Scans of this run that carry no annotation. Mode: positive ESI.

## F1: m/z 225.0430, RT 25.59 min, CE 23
mz,intensity
162.1395,27
202.0657,49
225.0431,100

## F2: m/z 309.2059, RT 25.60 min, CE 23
mz,intensity
57.1769,90
63.7168,97
66.2020,100
71.3406,95
83.6836,90
89.2190,94
90.5911,90
128.9140,99
191.2046,100
221.0326,87

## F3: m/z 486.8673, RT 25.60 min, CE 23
mz,intensity
88.9641,88
90.0981,89
93.0024,88
115.0556,84
146.0431,83
240.7350,85
257.3079,99
354.1621,100

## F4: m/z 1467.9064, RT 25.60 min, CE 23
mz,intensity
211.2471,94
218.7849,84
388.7556,100
879.9794,98
1263.6952,91

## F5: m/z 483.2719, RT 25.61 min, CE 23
mz,intensity
52.0163,94
72.8887,89
201.0518,89
203.2101,87
315.7566,100
392.4105,87
449.9226,94

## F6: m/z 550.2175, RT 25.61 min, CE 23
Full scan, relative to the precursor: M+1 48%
mz,intensity
231.9457,81
236.7746,79
253.8082,81
325.2288,90
338.3781,86
345.3672,77
357.9779,84
379.8568,88
429.8745,92
460.8137,100

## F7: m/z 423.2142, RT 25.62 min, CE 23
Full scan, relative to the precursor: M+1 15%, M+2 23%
mz,intensity
51.7627,7
56.6234,7
62.2602,8
63.4487,8
69.4013,7
115.5708,7
129.3764,7
142.7942,8
160.9034,7
166.6863,7
355.1943,10
423.2140,100

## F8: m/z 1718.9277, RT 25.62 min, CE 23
mz,intensity
222.5377,68
258.1903,65
327.4425,68
340.5099,71
731.6027,87
745.6491,100
823.0941,73
852.4622,83

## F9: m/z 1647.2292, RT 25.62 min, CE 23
mz,intensity
199.8723,100
215.6255,88
221.5346,85
327.4552,96
387.6606,87
467.8122,95
680.9212,100
1032.0874,99
1471.2314,99

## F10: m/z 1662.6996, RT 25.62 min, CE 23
mz,intensity
186.2125,72
228.3239,71
600.8681,100
697.7392,84
709.5148,84
709.5895,79
923.9948,76
1044.3827,75
1439.4100,87

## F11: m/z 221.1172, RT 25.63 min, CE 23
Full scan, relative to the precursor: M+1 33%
mz,intensity
55.0493,5
90.9766,25
165.0549,6
199.0018,5
221.1172,100

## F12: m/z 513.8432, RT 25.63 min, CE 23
mz,intensity
84.6617,100
102.3168,83
106.6943,94
135.6314,95
315.3858,83
356.6090,97
449.8259,85

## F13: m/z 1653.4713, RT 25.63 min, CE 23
mz,intensity
168.7482,57
172.3639,55
199.3379,57
202.0889,100
211.3639,52
231.4714,55
280.8162,56
315.4632,54
403.7849,58
518.9058,62
732.4729,58
1590.5813,58

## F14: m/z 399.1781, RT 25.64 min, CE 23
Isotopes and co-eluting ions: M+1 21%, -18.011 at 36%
mz,intensity
166.9618,2
197.0023,3
318.1704,2
329.2426,2
333.7761,2
334.1732,3
399.1777,100

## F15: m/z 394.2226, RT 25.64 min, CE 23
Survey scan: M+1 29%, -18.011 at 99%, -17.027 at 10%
mz,intensity
50.4742,82
51.1280,86
95.2829,97
119.4522,84
135.9124,89
234.3324,97
245.5770,100
342.1187,94
390.5402,86

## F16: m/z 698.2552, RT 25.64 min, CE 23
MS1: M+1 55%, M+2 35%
mz,intensity
77.0695,46
165.8872,39
189.0514,36
202.0657,60
221.0857,67
222.9927,36
239.0951,87
295.1035,100
313.1607,39
369.1216,66
434.7522,40
502.6578,40

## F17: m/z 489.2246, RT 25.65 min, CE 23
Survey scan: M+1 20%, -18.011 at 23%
mz,intensity
72.0998,7
77.8900,6
202.0657,11
474.9987,8
489.2246,100

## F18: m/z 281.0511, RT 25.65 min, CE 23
mz,intensity
64.5170,45
80.2229,39
82.7694,45
82.9450,43
96.4850,41
96.4892,37
99.6720,45
123.6922,45
127.5900,48
150.3898,44
179.2659,38
202.0889,74
250.5540,49
281.0512,100

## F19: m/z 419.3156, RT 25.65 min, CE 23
mz,intensity
88.9781,93
105.0942,97
105.8500,100
114.0840,88
164.9798,89
231.9461,91
323.8130,92

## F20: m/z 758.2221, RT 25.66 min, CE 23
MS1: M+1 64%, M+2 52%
mz,intensity
149.0451,11
167.0555,10
221.0848,15
225.0425,7
230.9632,4
239.0952,22
250.1532,4
279.3262,4
281.0511,33
295.1036,9
299.0617,100
341.0184,11
355.0700,44
359.0280,41
415.0364,40
429.0880,59
503.1073,61
758.2206,6

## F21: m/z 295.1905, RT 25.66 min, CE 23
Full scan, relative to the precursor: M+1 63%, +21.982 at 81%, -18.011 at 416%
mz,intensity
52.0611,71
120.0633,66
221.1173,79
295.1888,100

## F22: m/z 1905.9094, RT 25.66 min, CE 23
mz,intensity
184.1149,100
817.8764,73
912.4144,82

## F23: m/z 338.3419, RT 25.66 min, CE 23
mz,intensity
73.1068,30
108.1102,25
208.1148,33
292.0356,28
332.2367,27
338.3419,100

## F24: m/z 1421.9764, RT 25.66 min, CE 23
mz,intensity
244.4852,29
330.9997,26
918.4204,28
1421.9839,100

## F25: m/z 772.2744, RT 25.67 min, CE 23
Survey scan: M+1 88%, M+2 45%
mz,intensity
80.9479,25
100.0025,18
107.9672,22
118.9075,19
203.0854,100
239.0966,19
295.1045,24
321.3845,18
417.7902,17
469.4449,20

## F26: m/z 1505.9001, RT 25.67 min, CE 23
mz,intensity
163.1129,76
176.3231,84
276.5826,83
400.9321,86
678.3278,93
852.0654,90
866.2804,100

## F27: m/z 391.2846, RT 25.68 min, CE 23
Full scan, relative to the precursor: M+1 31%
mz,intensity
54.9724,82
65.0619,100
132.0866,96
197.2106,77
202.1340,81
291.0657,95
366.3919,91
388.9016,78

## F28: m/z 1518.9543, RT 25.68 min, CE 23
mz,intensity
186.8390,86
217.7418,73
235.2706,97
239.4637,85
300.1785,100
312.7189,80
376.3146,85
385.9210,75
408.4044,77
689.9207,81
1517.2150,98

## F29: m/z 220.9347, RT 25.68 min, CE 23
mz,intensity
51.0259,18
53.0666,18
79.8921,18
80.1030,16
81.9988,18
82.0593,19
90.9766,100
109.1454,17
145.1203,20
150.1084,16

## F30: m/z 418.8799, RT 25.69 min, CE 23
mz,intensity
98.0894,92
101.1260,78
267.0211,74
350.8901,100

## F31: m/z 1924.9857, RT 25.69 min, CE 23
mz,intensity
284.0361,88
690.3314,92
868.6216,97
1462.9963,94
1888.0424,100

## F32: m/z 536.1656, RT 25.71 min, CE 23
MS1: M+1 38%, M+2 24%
mz,intensity
73.9923,21
94.0657,18
95.0669,19
103.0671,19
106.1061,23
131.1041,19
163.2132,19
201.0928,20
239.2554,20
281.0525,26
299.0616,100
343.8320,23
415.0368,52
503.1083,35
514.9388,19
518.8471,20

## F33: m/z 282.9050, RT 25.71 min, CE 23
mz,intensity
65.0270,54
115.9531,55
165.1047,53
169.8786,59
202.0889,100
232.9269,53
257.0850,57

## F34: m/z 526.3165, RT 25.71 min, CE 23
mz,intensity
186.0521,84
220.9100,93
237.0041,82
326.8316,78
342.1243,100

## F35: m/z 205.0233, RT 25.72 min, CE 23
mz,intensity
70.9609,9
88.9782,20
102.8487,10
205.0231,100

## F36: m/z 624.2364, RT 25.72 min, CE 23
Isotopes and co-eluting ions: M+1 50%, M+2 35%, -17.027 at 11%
mz,intensity
215.9286,100
261.1848,92
300.0292,94
318.8025,90
548.7805,99

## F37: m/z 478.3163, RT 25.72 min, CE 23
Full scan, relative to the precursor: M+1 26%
mz,intensity
59.0915,86
77.9510,82
125.0277,76
176.7868,100
206.7686,79

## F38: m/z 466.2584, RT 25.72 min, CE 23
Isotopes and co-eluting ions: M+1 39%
mz,intensity
55.7966,87
61.9158,78
77.2424,88
94.6270,97
96.9133,82
100.2384,100
150.4885,83
162.5780,85
219.6953,89
267.7036,77

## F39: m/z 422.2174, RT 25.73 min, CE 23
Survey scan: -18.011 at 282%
mz,intensity
61.9127,89
108.9908,83
145.9419,87
236.1004,85
368.9128,86
375.3437,87
410.9310,100
411.7717,86

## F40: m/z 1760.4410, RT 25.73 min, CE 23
mz,intensity
181.8786,88
220.6776,75
224.6611,88
252.3654,75
556.4824,84
774.9102,99
1053.8850,89
1061.7189,89
1095.5172,100
1171.3669,85

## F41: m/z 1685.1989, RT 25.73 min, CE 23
mz,intensity
167.8601,54
202.0657,75
202.0888,100
262.8431,55
315.5701,58
325.4913,55
375.6090,51
547.0104,53
831.3226,50

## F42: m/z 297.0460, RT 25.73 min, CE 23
mz,intensity
77.9022,31
78.0383,30
138.9711,30
152.0586,30
297.0458,100

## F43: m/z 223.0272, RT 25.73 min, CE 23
mz,intensity
76.9360,89
156.0276,91
211.0848,100

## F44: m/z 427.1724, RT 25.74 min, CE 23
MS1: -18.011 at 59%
mz,intensity
81.9023,19
164.9337,17
203.0851,95
427.1711,100

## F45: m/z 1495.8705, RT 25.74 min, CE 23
mz,intensity
190.8571,75
405.9871,83
439.6744,78
1103.5184,100

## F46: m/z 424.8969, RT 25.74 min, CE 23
mz,intensity
65.9371,85
69.8788,88
224.9466,87
333.1726,86
394.0571,100

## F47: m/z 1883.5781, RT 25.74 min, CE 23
mz,intensity
163.4597,92
168.7386,77
255.9124,96
348.6928,92
600.5052,83
656.9993,95
686.7826,100
784.2750,90
1077.4037,89

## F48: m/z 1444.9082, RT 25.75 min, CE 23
mz,intensity
237.2133,84
276.7177,83
348.3772,93
389.4207,97
715.3377,90
751.3322,100

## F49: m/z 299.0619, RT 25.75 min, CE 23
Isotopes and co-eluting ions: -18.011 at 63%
mz,intensity
56.0096,78
88.9782,75
108.0406,73
111.8505,76
135.8895,90
193.0975,80
194.0467,71
225.1274,93
299.0612,100

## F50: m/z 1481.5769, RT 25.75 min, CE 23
mz,intensity
160.5617,86
210.6411,97
253.4689,91
449.9608,98
767.7486,100

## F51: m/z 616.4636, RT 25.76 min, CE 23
mz,intensity
72.1045,93
88.9781,100
513.2841,99
599.4381,98

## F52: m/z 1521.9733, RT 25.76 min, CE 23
mz,intensity
151.1230,31
165.8533,29
192.1982,30
209.9810,28
242.9812,28
247.2100,33
365.1520,30
486.3958,30
517.0911,30
1174.3147,29
1521.9824,100

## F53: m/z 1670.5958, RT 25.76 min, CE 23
mz,intensity
158.5090,85
273.2635,98
515.0305,93
556.9128,93
579.6317,100

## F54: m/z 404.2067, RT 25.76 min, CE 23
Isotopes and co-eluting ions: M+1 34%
mz,intensity
52.5002,84
56.6913,100
58.7729,74
79.0442,80
87.9938,84
131.3730,86
136.0892,89
242.3975,92

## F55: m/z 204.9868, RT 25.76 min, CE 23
mz,intensity
88.9781,21
152.9566,9
204.9870,100

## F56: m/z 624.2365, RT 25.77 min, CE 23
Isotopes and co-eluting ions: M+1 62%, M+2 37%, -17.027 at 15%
mz,intensity
69.8312,87
86.7311,91
97.1046,97
127.4926,80
164.2887,83
180.7771,92
205.6609,92
277.5514,81
291.4410,88
339.2196,83
473.6932,100

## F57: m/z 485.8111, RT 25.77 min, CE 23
mz,intensity
68.9870,91
131.1751,83
156.1513,83
220.1105,78
292.6989,89
392.0356,100
392.8463,95
403.2668,83

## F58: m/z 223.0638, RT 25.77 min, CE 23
mz,intensity
118.9450,12
203.0853,65
223.0637,100

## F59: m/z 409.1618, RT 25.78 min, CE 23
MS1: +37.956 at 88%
mz,intensity
105.0859,21
112.1482,19
302.8435,19
318.7931,61
336.8027,22
381.3298,19
409.1637,100

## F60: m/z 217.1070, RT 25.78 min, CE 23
mz,intensity
143.8481,16
155.0704,48
180.9505,16
217.1063,100

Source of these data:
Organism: Homo sapiens
MS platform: Thermo Orbitrap Exploris 240
Run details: time: 48 hours post infection; strain: HFF-hTERT fibroblasts; material: cultured fibroblast cells; treatment: HCMV infection (TB40/E-GFP); sample source: Primary human fibroblast cells (HFF)
Data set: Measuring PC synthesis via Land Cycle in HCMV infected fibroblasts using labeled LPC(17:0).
